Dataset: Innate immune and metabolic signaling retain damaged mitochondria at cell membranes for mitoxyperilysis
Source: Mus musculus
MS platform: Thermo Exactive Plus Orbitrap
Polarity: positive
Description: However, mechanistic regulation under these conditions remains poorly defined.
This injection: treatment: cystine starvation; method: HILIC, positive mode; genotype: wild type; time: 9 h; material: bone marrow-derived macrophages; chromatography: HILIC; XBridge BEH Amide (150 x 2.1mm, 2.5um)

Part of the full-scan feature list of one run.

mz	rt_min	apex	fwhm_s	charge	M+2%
189.058	14.25	7.1e5	23	-	-
261.974	14.25	6.7e5	14	-	-
128.053	14.25	6.2e5	25	-	-
79.054	14.25	6.0e5	11	-	-
113.107	14.25	5.8e5	60	-	-
232.167	14.25	5.7e5	9	-	-
70.065	14.25	5.7e5	34	-	-
299.008	14.25	5.6e5	18	-	-
185.165	14.25	5.2e5	11	-	-
245.058	14.25	4.5e5	23	-	-
120.011	14.25	4.4e5	23	-	-
165.021	14.25	4.0e5	25	-	-
294.992	14.25	3.8e5	11	-	-
150.058	14.25	3.0e5	23	-	-
105.090	14.25	2.9e5	65	-	-
297.008	14.25	2.9e5	11	-	-
254.984	14.25	2.7e5	9	-	-
150.055	14.25	2.6e5	18	-	-
160.181	14.25	2.6e5	25	-	-
88.112	14.25	2.6e5	42	-	-
170.081	14.25	2.5e5	14	-	-
89.507	14.25	2.2e5	30	-	-
107.049	14.29	2.0e6	14	1	-
121.078	14.29	1.8e6	14	-	-
282.026	14.29	1.2e6	16	-	-
190.086	14.29	9.2e5	14	-	-
105.070	14.29	6.2e5	14	-	-
148.075	14.29	5.0e5	14	-	-
506.242	14.29	4.9e5	16	-	-
423.060	14.29	4.7e5	9	-	-
121.065	14.29	4.5e5	16	-	-
88.063	14.29	4.1e5	132	-	-
156.984	14.29	3.9e5	34	-	-
800.965	14.29	3.9e5	16	2	-
155.154	14.29	2.8e5	35	-	-
148.043	14.29	2.6e5	18	-	-
301.005	14.29	2.5e5	11	-	-
71.037	14.29	2.5e5	44	-	-
104.062	14.29	2.3e5	11	-	-
89.107	14.29	2.3e5	20	-	-
